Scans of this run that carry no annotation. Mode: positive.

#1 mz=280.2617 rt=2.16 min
149.022|100,150.026|98,206.089|14,280.263|8,121.027|6,122.031|5,205.085|4,263.235|3,98.975|2,245.228|2,57.072|2,93.032|1,159.031|1,151.029|1,95.084|1

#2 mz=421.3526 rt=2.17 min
239.149|100,361.222|38,133.085|33,89.060|14,379.226|13,177.110|10,403.319|7,195.125|7,319.275|7,295.193|6,379.243|5,151.106|3,135.115|3,262.983|3,185.130|3,85.103|2,339.239|2,256.997|1,123.115|1

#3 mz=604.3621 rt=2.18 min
604.360|100,546.350|19,74.097|16,487.276|8,119.084|5,531.272|4,146.982|2,386.162|1,602.414|1,133.065|1,341.307|1,368.159|1,397.198|1,544.334|1,485.266|1

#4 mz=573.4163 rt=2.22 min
573.415|100,453.181|29,471.194|12,119.086|6,532.170|5,513.244|4,133.064|2,513.208|2,555.350|1,261.040|1,115.058|1,184.072|1,531.164|1,513.278|1,395.187|1,457.152|1,453.208|1

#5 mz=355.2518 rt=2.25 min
295.193|100,313.204|35,331.215|3

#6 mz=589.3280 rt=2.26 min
589.325|100,59.062|19,531.275|1,553.253|1,119.087|1

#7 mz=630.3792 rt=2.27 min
630.378|100,531.273|21,100.112|9,119.085|8,397.200|5,417.258|3,263.128|3,416.257|2,613.481|2,133.065|2,133.084|1,411.181|1,307.117|1,415.250|1,628.358|1,243.099|1,177.111|1,548.360|1,277.105|1,83.086|1

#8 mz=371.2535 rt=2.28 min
371.254|100,129.054|14,312.294|10,259.192|9,111.044|9,147.066|6,313.166|5,312.318|5,241.182|4,266.992|4,355.218|4,311.294|4,109.103|3,355.073|3,133.085|2,57.071|2,101.059|2,283.263|2,336.296|1,83.051|1,81.069|1,163.112|1

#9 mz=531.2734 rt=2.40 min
531.274|100,119.085|63,472.308|13,133.064|12,397.200|7,411.180|7,307.117|4,235.147|4,263.127|2,471.304|2,243.100|2,342.307|2,104.107|2,237.163|1,279.123|1,428.281|1,117.069|1,91.054|1,261.112|1,135.080|1,161.017|1

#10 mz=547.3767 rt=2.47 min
488.283|100,487.279|17,104.107|12,342.308|8,146.981|6,105.111|3,341.305|2,545.600|2,444.256|2,86.097|1

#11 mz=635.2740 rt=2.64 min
553.259|100,579.226|20,546.341|16,184.073|14,461.323|13,353.227|12,297.137|11,467.101|9,437.186|9

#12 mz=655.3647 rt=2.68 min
638.308|100,582.246|41,526.184|12,581.243|11,525.180|5,637.305|3,393.086|3,337.023|2,394.090|2,470.121|2,338.027|1,639.314|1

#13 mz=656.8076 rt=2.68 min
637.305|100,640.313|94,581.242|40,639.311|33,584.249|28,638.307|26,583.248|22,656.809|20,582.246|16,654.330|12,525.180|10,526.182|6,527.186|5,528.187|4,393.086|3,648.296|3,337.023|3,648.800|2,394.089|2,469.117|2,471.122|1,395.093|1,338.026|1

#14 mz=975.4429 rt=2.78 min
659.287|100,637.305|75,638.308|38,660.291|35,654.324|14,581.242|12,639.312|10,655.335|8,966.949|6,661.294|5,525.178|4,582.243|4,677.283|3,645.319|3,915.186|2,915.233|2,915.587|2,643.317|2,915.529|2,967.461|1,338.966|1,915.442|1

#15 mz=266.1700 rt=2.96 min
266.169|100,149.022|90,150.027|83,207.178|8,87.082|7,165.002|5,165.040|5,57.071|3,164.952|2

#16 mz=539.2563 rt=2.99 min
539.254|100,184.072|41,159.079|37,521.377|17,483.189|13,185.075|12,175.014|10,104.107|9,231.076|8,107.050|7,131.085|5,253.123|4,356.324|3,105.110|3,124.999|2,537.657|2,131.049|2,129.069|2,144.055|2,145.064|2,479.196|2,462.309|1,86.096|1

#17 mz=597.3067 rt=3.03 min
597.308|100,455.135|47,537.279|29,59.061|13,403.209|6,219.172|4,269.136|3,473.137|3,285.172|2,136.086|2,128.957|2,555.290|2,119.086|1,197.112|1

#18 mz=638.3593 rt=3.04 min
582.245|100,638.363|30,526.183|26,337.025|8,581.245|8,100.113|4,469.124|4,394.089|4,525.176|3,553.260|3,393.089|3,469.111|2,470.132|2,539.258|2,470.111|2,525.198|1

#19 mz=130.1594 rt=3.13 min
130.157|100,88.115|25,84.048|13,88.082|9,57.071|6,58.072|5

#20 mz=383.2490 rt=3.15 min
323.225|100,341.236|34,383.253|25,359.247|3,301.139|2

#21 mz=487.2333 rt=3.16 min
307.247|100,487.229|86,325.262|36,427.363|26,367.265|26,427.324|26,367.298|23,385.278|19,427.284|15,385.314|15,329.243|14,343.267|12,445.332|5,445.358|4,423.237|3,445.343|2,445.372|2,427.302|2,185.139|2,385.226|2,344.226|2,326.230|2,119.085|2,184.072|2,403.299|1,367.217|1

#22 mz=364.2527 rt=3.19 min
323.225|100,329.294|32,341.234|24,347.306|21,255.257|5,253.256|4,364.249|3,57.074|3,322.202|3,327.288|3,254.256|3,83.085|2,251.138|2,150.026|2,225.115|2,185.046|1,71.086|1,273.272|1,151.094|1,346.305|1

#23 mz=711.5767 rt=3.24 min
367.281|100,651.541|13,711.568|10,329.242|8,399.287|2,629.484|2,366.101|1

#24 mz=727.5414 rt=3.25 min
667.517|100,443.267|19,309.209|14,727.538|6,383.246|5,327.219|5,323.224|3,685.531|2,607.496|1,341.232|1

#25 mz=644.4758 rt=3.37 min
644.472|100,177.090|32,133.062|3,459.251|2,642.401|2,133.088|2,584.210|2,459.288|1,584.259|1,627.403|1,100.112|1,231.115|1

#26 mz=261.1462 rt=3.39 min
98.975|100,140.001|31,159.031|29,99.978|20,141.004|18,160.000|15,158.995|15,201.027|15,54.990|9,220.094|8,160.035|7,100.110|6,178.048|6,177.042|6,174.126|6,159.016|5,140.961|5,56.967|5,101.018|4,201.051|4,201.069|4,55.057|3,117.023|3,200.057|2

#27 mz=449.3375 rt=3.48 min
59.062|100,347.289|8,59.087|4,88.075|4,431.392|3,163.150|3,189.161|2,389.310|2,279.234|2,431.354|1

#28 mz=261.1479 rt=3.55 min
98.975|100,140.001|39,141.001|30,159.034|22,116.984|19,99.979|18,158.998|13,141.044|11,201.064|10,88.114|10,140.963|8,54.995|7,71.953|6,159.046|6,178.046|5,160.041|4,201.026|3,160.024|3,117.988|2,99.990|2,54.985|2

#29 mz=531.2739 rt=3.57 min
531.273|100,119.085|49,133.064|13,397.201|8,411.178|5,235.147|4,307.118|4,243.101|4,529.604|2,263.128|1,279.125|1,261.112|1,115.058|1,91.054|1,157.099|1,529.572|1,217.117|1,159.114|1,135.079|1,247.128|1,237.160|1

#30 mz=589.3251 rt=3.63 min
589.327|100,59.062|23,553.468|3,571.453|2,571.474|2,531.360|2,414.306|2,319.187|1,530.341|1,529.239|1,507.258|1,263.176|1,293.132|1,535.451|1,503.275|1,133.061|1,197.083|1

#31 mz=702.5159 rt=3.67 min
702.511|100,177.090|26,503.285|4,133.062|2,221.117|1,133.085|1,642.195|1,684.695|1,343.265|1

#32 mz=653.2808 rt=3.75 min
653.284|100,597.220|26,541.159|18,636.331|11,329.101|5,485.101|3,385.159|2,409.056|1,580.272|1,353.000|1,651.231|1,99.025|1

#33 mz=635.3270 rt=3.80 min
635.324|100,579.261|24,523.201|18,467.138|8,219.172|7,163.110|3,279.112|3,271.202|2,361.094|2,335.177|2,575.336|2,223.050|2,603.455|2,215.141|1,575.241|1,633.291|1,573.761|1,575.154|1,417.156|1,241.193|1,593.174|1,159.079|1,618.443|1,411.072|1,575.458|1,121.097|1,493.186|1,241.204|1

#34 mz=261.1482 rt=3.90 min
98.975|100,140.000|40,159.032|32,160.034|30,99.978|26,141.006|18,201.025|14,159.998|10,158.995|10,201.060|10,200.056|9,220.088|7,54.991|6,219.073|5,141.040|4,244.080|4,98.068|4,141.018|3,116.988|3,57.075|3,140.960|3,202.923|3,200.975|3,201.095|3,177.044|2

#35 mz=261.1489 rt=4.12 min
98.975|100,141.004|50,159.030|42,140.000|40,243.140|33,99.978|25,201.063|15,128.952|12,158.997|10,200.056|7,160.039|7,141.039|6,56.967|6,116.986|6,220.093|4,158.008|3,95.084|3

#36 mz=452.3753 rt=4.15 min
452.372|100,239.147|18,174.149|12,351.253|11,133.085|8,435.375|8,369.270|6,420.344|5,89.059|1,177.112|1,156.134|1,392.887|1,363.167|1,145.107|1

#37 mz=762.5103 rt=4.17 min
219.174|100,220.176|44,745.465|21,184.073|8,744.546|8,179.105|4,689.407|3,180.110|2,633.333|1

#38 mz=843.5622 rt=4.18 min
825.582|100,807.575|80,184.072|34,675.439|25,674.439|8,185.075|6,100.112|5,784.453|3,825.633|2,807.698|2,663.450|2,673.464|1

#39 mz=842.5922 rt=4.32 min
842.586|100,824.575|91,806.570|50,184.072|24,674.434|13,452.367|2,659.461|2,714.497|2,672.455|2,824.706|1,766.411|1,185.075|1

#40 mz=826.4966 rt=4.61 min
826.496|100,808.574|30,184.072|8,608.329|4,185.076|2,390.163|2,823.864|1,261.148|1,186.076|1,590.320|1

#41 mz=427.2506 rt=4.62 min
427.250|100,179.000|21,194.995|13,247.063|13,164.983|9,180.978|8,261.077|5,344.981|4,262.978|3,410.406|3,329.142|3,340.369|2,210.989|2,347.150|1,88.113|1,279.063|1,265.087|1,219.029|1,197.012|1,81.072|1,71.090|1,265.065|1,196.974|1,185.113|1

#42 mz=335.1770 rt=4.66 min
335.178|100,271.205|29,149.029|28,279.120|12,243.174|11,223.045|10,275.019|8,279.109|6,215.141|3,57.073|2

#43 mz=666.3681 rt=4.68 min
666.365|100,621.308|93,509.184|12,565.246|9,453.119|3,433.153|2,335.176|2,223.051|2,279.114|2,271.204|1,664.220|1,619.303|1

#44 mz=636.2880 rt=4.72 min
636.293|100,621.309|43,509.179|26,619.285|14,621.333|12,415.161|10,219.174|9,565.250|9,621.268|8,223.047|7,184.079|6,147.081|6,271.204|6,453.112|6,619.336|4,223.059|2

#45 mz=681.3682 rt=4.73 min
621.307|100,565.245|70,509.182|58,335.176|24,453.120|21,279.114|16,271.205|14,223.051|10,215.142|6,681.367|5,397.058|4,619.309|3,241.194|3,622.335|3,243.173|3,213.162|2,297.124|2,159.079|2,639.318|2,193.039|1,241.061|1

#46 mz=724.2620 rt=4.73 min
683.230|100,623.315|43,724.256|30,509.183|20,622.314|17,453.120|12,102.128|11,279.113|7,621.307|6,223.051|6,271.203|5,565.245|4,667.195|4,103.131|4,335.176|3,397.060|3,511.188|3,566.250|2,510.186|2,627.166|2,297.126|2,241.061|2,567.253|2,215.142|1,213.164|1,102.092|1

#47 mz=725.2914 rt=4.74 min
643.290|100,725.293|43,684.233|23,624.318|5,623.314|2,622.311|1,102.127|1,668.203|1,683.233|1

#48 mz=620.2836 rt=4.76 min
509.185|100,565.247|89,335.177|28,453.123|25,279.114|18,415.142|15,271.206|15,223.051|13,605.277|12,433.153|11,215.143|7,525.216|6,555.262|6,397.060|5,525.897|5,537.252|4,377.089|3,213.162|3,226.986|3,507.547|2,184.073|2,147.117|2,159.079|2,241.064|2,543.897|2,241.194|2,585.308|2,432.138|2

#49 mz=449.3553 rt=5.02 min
449.357|100,59.062|42,417.365|7,431.398|4,431.366|4,417.397|2,185.130|1,171.150|1,431.242|1,86.101|1

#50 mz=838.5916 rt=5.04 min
820.581|100,838.592|90,184.072|28,779.466|1

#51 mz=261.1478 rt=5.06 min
98.975|100,140.001|50,160.034|35,141.007|31,159.033|17,116.985|11,99.978|11,88.074|10,201.064|9,54.989|9,177.044|7,158.012|7

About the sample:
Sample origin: Ovis aries
Dose: none
Treatment: untreated control
Material: plasma
Dataset: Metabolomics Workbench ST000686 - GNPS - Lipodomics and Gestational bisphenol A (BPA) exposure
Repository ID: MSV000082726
